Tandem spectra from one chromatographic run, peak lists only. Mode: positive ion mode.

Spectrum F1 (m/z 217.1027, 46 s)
109.065 5.4%
113.025 5.9%
126.047 6.3%
132.085 5.6%
132.103 11.5%
157.085 6.5%
170.054 6.5%
173.129 5.6%
174.979 6.1%
199.058 4.3%
199.094 4.3%
201.126 5.9%
217.104 100.0%

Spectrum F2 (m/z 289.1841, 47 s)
113.071 23.4%
126.093 24.2%
127.118 27.4%
150.921 17.7%
172.112 23.4%
194.046 16.1%
202.101 19.4%
202.141 21.8%
209.143 26.6%
213.157 21.0%
226.157 19.4%
230.081 31.4%
245.090 20.2%
255.137 19.4%
272.160 100.0%
272.994 21.8%
273.166 19.4%
274.170 20.2%

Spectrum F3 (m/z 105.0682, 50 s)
103.054 9.5%
105.071 100.0%

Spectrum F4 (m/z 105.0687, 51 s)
103.056 19.6%
105.070 100.0%

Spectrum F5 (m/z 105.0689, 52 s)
104.981 26.7%
105.070 100.0%

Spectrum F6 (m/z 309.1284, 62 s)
129.101 6.0%
135.109 5.3%
139.049 6.0%
157.102 7.9%
171.063 7.2%
185.070 7.9%
187.110 5.6%
193.132 7.9%
225.002 8.4%
233.146 4.7%
235.013 4.2%
238.990 4.9%
245.093 8.4%
248.167 6.7%
266.153 5.8%
307.162 6.0%
307.221 7.0%
309.129 100.0%

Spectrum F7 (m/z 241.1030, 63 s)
103.054 20.6%
165.007 13.1%
181.082 14.4%
183.103 11.2%
196.057 19.4%
198.112 15.6%
201.029 18.8%
205.130 17.5%
223.026 15.0%
223.100 18.1%
229.113 6.2%
231.961 20.0%
232.046 22.5%
241.105 100.0%

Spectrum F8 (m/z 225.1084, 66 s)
104.057 18.7%
105.071 15.5%
121.031 20.6%
127.099 14.8%
158.082 14.8%
160.957 10.3%
165.058 18.7%
206.090 19.4%
207.129 14.2%
216.188 9.0%
225.112 100.0%

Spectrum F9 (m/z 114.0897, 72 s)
96.082 21.9%
114.091 100.0%

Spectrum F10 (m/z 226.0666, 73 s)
85.064 22.0%
114.090 21.3%
167.067 19.7%
167.147 24.4%
181.087 18.9%
181.152 21.3%
184.053 29.1%
191.175 29.9%
201.114 21.3%
205.002 19.7%
207.026 22.0%
207.062 19.7%
207.109 20.5%
209.102 21.3%
210.080 19.7%
210.152 22.0%
211.088 25.2%
226.068 100.0%

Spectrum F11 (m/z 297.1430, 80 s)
110.061 16.7%
114.944 25.4%
115.092 27.0%
139.050 34.9%
154.086 19.0%
159.068 16.7%
172.004 21.4%
176.891 20.6%
183.049 31.0%
183.099 100.0%
184.099 18.2%
185.075 16.7%
191.078 19.0%
233.100 19.0%
278.125 42.1%
279.135 34.9%
281.068 21.4%
297.143 86.5%

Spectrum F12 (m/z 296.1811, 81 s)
101.060 13.4%
139.049 6.9%
165.086 12.2%
173.069 6.9%
183.099 100.0%
184.098 11.0%
196.800 10.6%
204.019 11.4%
220.079 9.8%
237.119 8.9%
249.022 8.5%
253.089 13.4%
265.041 9.8%
274.992 11.8%
276.970 10.6%
277.119 7.7%
278.125 5.7%
284.975 16.3%

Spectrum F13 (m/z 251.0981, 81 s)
96.078 20.3%
101.064 17.0%
126.096 13.1%
130.085 15.7%
136.055 15.7%
136.074 23.5%
137.074 9.8%
169.063 13.7%
180.076 9.1%
181.090 20.3%
183.081 20.9%
199.179 24.2%
205.085 16.3%
232.168 19.0%
233.079 17.0%
234.951 16.3%
249.216 16.3%
251.096 100.0%

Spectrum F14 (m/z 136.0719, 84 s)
90.947 17.5%
136.074 100.0%

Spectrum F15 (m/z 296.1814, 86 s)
86.095 8.6%
115.083 5.6%
165.086 6.0%
181.082 4.6%
182.094 3.6%
183.099 100.0%
184.104 13.0%
191.070 6.8%
201.105 6.0%
206.073 6.4%
208.007 4.0%
232.110 4.8%
249.148 4.8%
263.992 6.4%
277.077 6.0%
277.120 12.8%
277.256 4.6%
286.015 3.8%

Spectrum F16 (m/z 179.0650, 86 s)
95.085 47.5%
119.085 70.0%
123.042 42.5%
124.049 67.5%
129.103 72.5%
145.112 65.0%
157.967 32.5%
162.063 62.5%
163.036 47.5%
171.081 92.5%
179.069 100.0%

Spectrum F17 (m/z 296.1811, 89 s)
86.100 12.3%
143.108 14.2%
144.113 13.7%
154.037 11.9%
162.058 17.8%
166.076 11.9%
177.077 10.5%
181.061 11.9%
182.083 13.2%
183.098 100.0%
184.099 13.7%
192.079 14.6%
219.026 18.3%
221.088 15.5%
224.121 12.8%
229.119 13.7%
273.050 11.4%
277.114 12.3%

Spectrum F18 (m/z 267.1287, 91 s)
83.020 12.6%
125.073 13.7%
166.083 10.0%
175.118 11.6%
183.098 14.2%
186.068 12.1%
187.088 15.3%
192.908 10.5%
210.071 13.7%
221.070 15.3%
232.905 13.2%
248.079 17.4%
248.246 12.1%
249.088 25.8%
250.088 15.3%
252.085 13.2%
255.025 11.1%
267.131 100.0%

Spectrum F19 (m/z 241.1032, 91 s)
125.049 12.6%
126.055 16.8%
141.995 11.9%
150.051 23.1%
154.049 11.2%
181.055 24.5%
183.082 23.8%
183.101 16.8%
195.082 13.3%
196.061 12.6%
207.106 17.5%
209.094 18.9%
217.055 30.1%
220.041 20.3%
222.901 16.1%
224.960 16.1%
225.142 14.0%
241.104 100.0%

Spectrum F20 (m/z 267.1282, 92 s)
86.098 16.2%
127.113 22.5%
133.047 16.9%
160.076 23.1%
185.116 15.0%
200.028 10.6%
204.019 22.5%
209.119 13.1%
221.168 10.6%
231.064 13.1%
234.046 12.5%
234.068 12.5%
242.128 16.2%
247.919 24.4%
248.943 15.0%
249.059 15.0%
251.150 19.4%
267.131 100.0%

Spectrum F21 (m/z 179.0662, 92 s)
78.006 40.6%
110.936 100.0%
124.052 65.6%
125.981 62.5%
136.076 87.5%
142.066 84.4%
157.969 78.1%
159.965 78.1%

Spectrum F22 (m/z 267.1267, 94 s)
97.967 61.5%
127.081 51.3%
138.072 15.4%
143.974 35.9%
152.115 64.1%
173.100 61.5%
207.100 61.5%
212.921 64.1%
224.127 89.7%
227.071 41.0%
233.000 46.2%
235.224 28.2%
249.084 61.5%
249.144 100.0%
251.097 53.8%
255.035 56.4%
263.022 51.3%

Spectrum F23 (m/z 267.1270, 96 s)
97.063 71.1%
114.090 86.9%
121.064 60.6%
125.096 55.3%
155.015 63.1%
181.074 65.8%
189.126 29.0%
207.088 65.8%
207.217 23.7%
209.065 76.3%
231.076 71.1%
231.131 52.6%
248.025 100.0%
248.227 63.1%
249.069 89.5%
250.053 71.1%
257.096 60.6%
265.157 63.1%

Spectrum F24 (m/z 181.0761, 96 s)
88.929 6.8%
95.017 6.8%
105.034 7.3%
118.932 5.5%
121.059 5.7%
124.051 4.7%
131.972 3.9%
137.097 7.8%
139.073 4.4%
141.958 7.3%
141.981 4.7%
148.973 8.3%
157.977 7.3%
159.964 22.6%
161.982 8.6%
171.086 7.8%
181.074 100.0%

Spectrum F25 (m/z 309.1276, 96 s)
99.040 6.8%
115.051 8.1%
129.101 8.1%
136.071 8.7%
148.999 7.9%
155.072 9.5%
156.075 8.1%
168.114 8.1%
179.067 6.5%
181.074 7.6%
195.026 7.0%
246.198 8.1%
270.014 11.4%
292.950 6.8%
293.117 12.5%
307.156 6.8%
307.165 8.1%
309.130 100.0%

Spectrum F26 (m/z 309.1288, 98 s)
147.112 8.3%
180.138 10.5%
181.083 11.2%
187.092 8.3%
195.066 8.0%
196.119 8.0%
221.085 10.5%
221.127 8.3%
230.073 10.5%
240.134 9.1%
257.161 8.7%
267.107 8.3%
275.161 8.7%
291.127 8.7%
291.198 10.5%
293.193 9.4%
303.207 10.5%
309.131 100.0%

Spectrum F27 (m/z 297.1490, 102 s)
134.044 18.3%
136.060 17.7%
143.051 24.3%
163.000 18.9%
164.041 16.6%
177.089 48.5%
179.094 16.6%
183.101 19.5%
191.150 17.7%
196.149 18.3%
216.888 16.6%
235.105 17.7%
237.120 100.0%
238.126 20.7%
260.017 17.2%
281.065 17.7%
282.161 17.7%
297.151 52.7%

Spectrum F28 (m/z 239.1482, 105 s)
89.059 65.9%
91.053 51.2%
99.046 65.9%
119.082 65.9%
132.990 80.5%
136.111 56.1%
161.053 58.6%
162.063 78.1%
165.096 83.0%
177.114 56.1%
179.120 63.5%
181.085 92.7%
195.163 61.0%
196.141 63.5%
209.036 95.1%
223.047 63.5%
234.068 100.0%
234.123 63.5%

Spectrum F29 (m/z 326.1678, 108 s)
153.065 15.8%
156.075 12.0%
159.078 13.7%
165.135 17.9%
166.091 15.0%
232.924 12.8%
236.089 13.7%
237.080 16.2%
252.135 12.8%
254.005 15.8%
264.175 13.7%
281.126 14.5%
282.177 18.4%
288.123 13.2%
311.182 13.7%
318.660 14.1%
319.165 14.5%
326.171 100.0%

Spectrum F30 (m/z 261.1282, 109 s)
75.064 8.1%
130.053 10.6%
144.108 7.8%
149.092 6.8%
172.101 11.5%
176.121 9.0%
213.162 7.1%
214.114 9.3%
216.047 9.3%
218.905 11.5%
220.079 8.7%
242.044 9.0%
243.055 7.5%
245.056 7.5%
246.176 10.6%
248.940 11.2%
253.089 9.0%
261.128 100.0%

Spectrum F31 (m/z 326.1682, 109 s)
113.096 15.6%
114.107 17.5%
120.078 15.1%
129.076 15.6%
132.080 12.7%
165.962 14.1%
166.088 20.3%
191.084 12.3%
204.102 16.5%
209.091 14.1%
223.112 17.5%
242.100 15.1%
264.176 12.3%
265.174 13.2%
267.117 12.7%
281.145 11.8%
307.120 16.5%
326.170 100.0%

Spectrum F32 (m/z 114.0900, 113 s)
113.062 15.9%
114.091 100.0%
114.445 7.4%

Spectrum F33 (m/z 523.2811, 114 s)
129.098 16.4%
183.081 11.8%
226.154 53.6%
226.243 9.6%
227.161 18.6%
237.127 16.4%
251.895 12.1%
267.136 18.9%
280.127 14.6%
297.181 11.1%
302.014 13.9%
408.227 17.1%
427.004 12.1%
428.132 12.9%
461.971 10.0%
479.979 15.4%
517.523 17.9%
523.288 100.0%

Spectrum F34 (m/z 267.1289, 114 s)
120.080 7.4%
140.084 7.7%
171.117 8.7%
180.108 9.9%
185.121 6.4%
202.050 9.9%
208.133 7.4%
219.014 9.6%
225.151 9.6%
238.039 7.7%
246.063 4.8%
249.115 6.4%
249.145 12.8%
250.125 9.0%
258.138 10.3%
265.115 7.7%
267.130 100.0%

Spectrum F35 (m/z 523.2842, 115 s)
110.071 11.6%
129.101 12.5%
147.109 9.6%
177.902 13.5%
217.082 19.9%
226.155 43.1%
237.032 10.6%
259.089 10.3%
267.092 10.0%
324.164 9.6%
361.219 10.6%
380.163 11.9%
401.144 10.9%
410.048 11.6%
426.230 10.0%
475.092 12.5%
512.740 12.2%
523.287 100.0%

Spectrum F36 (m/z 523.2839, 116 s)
101.056 9.9%
128.062 9.9%
129.105 24.5%
156.113 10.2%
184.080 9.9%
186.085 10.9%
226.154 25.8%
227.153 18.6%
291.150 18.3%
303.120 11.2%
322.178 11.2%
358.885 10.6%
368.443 12.7%
417.047 10.9%
420.155 11.5%
426.232 16.1%
496.223 11.2%
523.285 100.0%

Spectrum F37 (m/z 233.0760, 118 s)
161.093 21.0%
180.930 8.9%
182.915 18.5%
189.107 10.5%
191.048 11.3%
191.073 17.7%
193.110 24.2%
213.919 21.0%
214.129 17.7%
215.132 22.6%
218.899 11.3%
233.078 100.0%

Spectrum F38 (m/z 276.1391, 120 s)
111.085 32.7%
112.086 26.4%
116.042 30.0%
129.062 26.4%
158.087 33.6%
159.093 49.1%
160.099 30.0%
162.038 35.4%
184.072 92.7%
202.088 60.0%
205.093 100.0%
210.060 28.2%
217.020 28.2%
218.932 29.1%
231.125 31.8%
240.062 27.3%
257.145 53.6%
276.140 80.9%

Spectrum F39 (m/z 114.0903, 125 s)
86.096 10.1%
114.090 100.0%

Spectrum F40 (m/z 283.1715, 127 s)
89.062 24.8%
129.089 23.9%
133.084 50.4%
134.087 27.3%
166.060 23.9%
177.112 36.7%
189.002 29.1%
209.065 25.6%
209.114 26.5%
217.126 24.8%
221.135 33.3%
228.098 25.6%
235.969 23.9%
251.125 26.5%
263.082 33.3%
265.157 26.5%
281.131 32.5%
283.173 100.0%

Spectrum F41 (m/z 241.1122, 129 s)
83.027 18.2%
123.075 17.5%
125.065 25.5%
138.123 16.8%
155.106 21.9%
165.132 20.4%
166.157 19.7%
171.058 22.6%
181.084 100.0%
195.060 16.1%
201.018 21.9%
215.132 19.0%
219.102 16.8%
220.097 20.4%
222.939 16.8%
223.068 17.5%
223.093 27.0%
239.061 21.2%

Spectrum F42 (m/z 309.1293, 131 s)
125.091 8.5%
137.060 13.1%
141.053 7.9%
145.023 9.4%
167.086 11.5%
172.096 8.2%
183.063 7.9%
197.093 10.3%
198.962 8.2%
211.054 10.3%
230.052 7.9%
256.066 11.2%
272.100 9.1%
281.189 9.4%
293.141 10.3%
298.991 13.1%
307.190 9.1%
309.131 100.0%

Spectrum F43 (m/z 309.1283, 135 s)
110.075 6.5%
117.093 8.4%
145.059 6.7%
165.045 9.6%
169.122 7.9%
185.078 12.3%
211.175 7.5%
244.977 6.5%
250.147 6.5%
267.051 8.7%
267.165 6.5%
270.093 7.0%
276.066 8.2%
277.092 6.7%
289.070 8.4%
299.014 7.0%
307.102 6.7%
309.129 100.0%

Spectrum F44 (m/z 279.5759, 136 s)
113.060 18.6%
165.058 18.6%
167.078 22.4%
170.054 18.6%
170.998 23.5%
183.068 37.2%
183.100 20.2%
185.079 63.4%
186.033 22.4%
203.036 19.1%
223.094 36.1%
244.070 27.3%
247.052 20.2%
258.827 22.9%
259.064 25.1%
260.068 26.2%
268.071 100.0%
277.073 47.0%

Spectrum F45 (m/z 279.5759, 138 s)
97.033 32.4%
97.051 27.0%
133.050 29.7%
161.063 27.0%
169.045 33.3%
170.057 31.5%
174.032 30.6%
181.051 30.6%
185.081 100.0%
187.024 27.9%
208.045 27.9%
234.088 36.0%
235.100 32.4%
243.028 27.9%
259.068 27.9%
259.158 27.9%
268.074 64.8%
277.011 27.0%

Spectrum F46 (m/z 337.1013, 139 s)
86.098 63.4%
129.106 100.0%
153.016 65.8%
153.089 73.1%
154.049 82.9%
167.078 70.7%
170.119 80.5%
189.074 90.2%
197.099 75.6%
204.139 63.4%
209.094 68.3%
246.180 73.1%
283.076 68.3%
283.149 65.8%
293.995 73.1%
302.195 82.9%
319.158 65.8%
332.853 65.8%

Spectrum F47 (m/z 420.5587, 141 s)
115.087 66.7%
129.102 80.0%
130.049 71.1%
141.088 71.1%
193.138 73.3%
211.167 64.5%
220.100 75.5%
227.092 82.2%
233.164 73.3%
247.086 68.9%
270.142 71.1%
280.174 93.3%
281.202 75.5%
313.001 80.0%
316.690 66.7%
335.113 73.3%
375.221 71.1%
412.893 100.0%

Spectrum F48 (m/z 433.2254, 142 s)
116.036 23.1%
132.098 36.7%
147.047 21.1%
175.079 24.5%
200.889 21.1%
203.071 21.1%
231.174 39.5%
233.074 21.8%
263.145 21.8%
271.103 23.8%
284.124 78.2%
285.126 29.9%
302.135 100.0%
306.137 28.6%
375.183 24.5%
385.158 21.8%
430.254 25.2%
433.228 40.8%

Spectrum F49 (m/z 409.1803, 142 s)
120.069 6.6%
129.103 5.5%
167.109 6.4%
179.078 6.6%
205.125 7.4%
224.172 6.2%
227.110 5.7%
240.134 6.4%
251.122 15.4%
259.154 6.4%
266.093 6.4%
267.189 5.7%
276.176 5.7%
312.093 7.8%
347.159 6.2%
351.185 6.2%
406.821 6.6%
409.185 100.0%

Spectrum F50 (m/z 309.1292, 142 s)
121.090 12.8%
127.075 12.1%
139.087 11.3%
140.023 13.2%
143.104 12.1%
155.102 10.9%
223.088 12.5%
240.109 14.0%
245.027 12.1%
246.102 17.5%
248.140 11.7%
251.104 11.7%
255.099 12.8%
262.157 10.9%
264.137 10.9%
287.161 11.3%
291.144 10.5%
309.131 100.0%

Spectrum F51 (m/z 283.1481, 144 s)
89.027 55.8%
101.060 51.9%
107.086 61.6%
109.100 55.8%
147.112 55.8%
149.131 53.8%
200.079 63.4%
203.122 53.8%
205.125 84.6%
207.149 57.7%
209.114 51.9%
225.110 51.9%
249.116 67.3%
259.026 100.0%
262.125 75.0%
265.139 75.0%
273.024 55.8%
273.176 82.7%

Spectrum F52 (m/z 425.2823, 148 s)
84.947 18.9%
86.096 21.9%
133.087 17.7%
143.103 23.8%
255.120 20.7%
265.988 25.0%
280.158 26.8%
296.166 18.3%
306.088 17.7%
336.149 18.3%
355.126 20.1%
373.141 25.0%
377.176 20.1%
400.997 21.3%
411.700 21.3%
423.157 17.7%
423.230 21.9%
425.286 100.0%

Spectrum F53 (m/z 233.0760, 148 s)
109.062 18.8%
123.042 23.8%
125.096 28.7%
130.109 32.8%
142.052 19.7%
151.110 25.4%
162.126 15.6%
173.124 18.8%
178.093 23.8%
187.034 18.0%
203.090 18.0%
204.056 23.8%
214.062 24.6%
214.960 17.2%
215.074 21.3%
215.129 33.6%
215.185 18.0%
233.077 100.0%

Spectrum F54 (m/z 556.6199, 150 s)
129.102 19.3%
134.046 14.5%
189.091 15.1%
191.093 17.2%
199.073 13.6%
217.083 17.2%
247.134 15.1%
254.089 15.7%
257.081 13.1%
284.158 19.0%
298.145 13.4%
355.168 16.9%
384.045 13.4%
410.759 16.3%
550.629 16.0%
550.961 32.3%
554.303 19.3%
556.625 100.0%

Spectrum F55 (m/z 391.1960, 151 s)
104.053 47.8%
110.069 37.0%
129.069 39.1%
129.104 100.0%
132.102 39.1%
159.113 44.6%
186.128 96.8%
198.088 38.0%
205.076 41.3%
209.143 42.4%
233.076 41.3%
242.148 37.0%
243.082 38.0%
243.154 51.1%
260.105 91.3%
296.122 38.0%
340.876 38.0%
357.204 50.0%

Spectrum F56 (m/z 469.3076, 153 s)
89.057 7.4%
89.074 9.8%
133.089 12.6%
143.114 10.2%
144.127 7.8%
169.131 7.0%
170.115 9.1%
187.142 15.6%
258.154 7.6%
274.112 8.0%
327.075 8.0%
375.672 7.2%
406.909 9.4%
426.251 7.6%
447.141 8.9%
465.904 8.9%
467.188 13.5%
469.309 100.0%

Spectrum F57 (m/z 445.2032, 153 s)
106.047 20.1%
111.083 20.1%
129.100 40.8%
166.092 20.7%
167.106 17.9%
221.078 21.2%
233.071 22.4%
243.117 17.9%
247.130 18.4%
251.134 21.2%
265.145 100.0%
266.115 19.6%
300.694 20.1%
346.183 21.8%
352.096 20.7%
402.202 20.1%
436.707 19.6%
443.263 21.8%

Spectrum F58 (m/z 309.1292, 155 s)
86.092 7.7%
100.086 8.0%
109.065 7.5%
120.065 9.8%
122.050 7.2%
135.005 7.0%
144.104 7.2%
158.122 7.2%
186.101 8.0%
194.083 8.2%
199.131 7.0%
206.053 7.5%
247.090 7.2%
273.110 7.5%
274.104 8.2%
292.123 10.8%
307.114 9.8%
309.131 100.0%

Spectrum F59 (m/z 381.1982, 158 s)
86.096 29.1%
93.059 24.4%
126.098 25.2%
197.081 24.4%
199.080 27.6%
225.061 28.3%
232.137 24.4%
254.955 31.5%
305.081 23.6%
323.863 29.1%
327.171 23.6%
333.081 31.5%
338.720 26.0%
345.168 29.9%
363.198 46.5%
365.197 36.2%
374.164 29.1%
381.201 100.0%

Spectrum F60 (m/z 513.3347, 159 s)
200.132 10.5%
202.098 11.2%
208.067 12.2%
226.102 10.9%
234.114 11.9%
239.091 10.9%
245.071 11.6%
283.152 12.2%
299.052 14.6%
358.081 11.6%
358.244 13.9%
397.178 10.9%
460.214 11.2%
468.772 12.6%
469.280 12.6%
504.214 11.2%
506.555 13.9%
513.338 100.0%

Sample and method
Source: Homo sapiens
Instrument: maXis
Study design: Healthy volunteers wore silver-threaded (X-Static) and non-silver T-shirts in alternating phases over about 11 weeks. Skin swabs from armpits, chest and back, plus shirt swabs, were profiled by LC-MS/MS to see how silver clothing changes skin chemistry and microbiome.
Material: skin swab, chest
Time: Week 4
Clinical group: healthy
Method: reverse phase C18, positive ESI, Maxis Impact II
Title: Lululemon clothes study
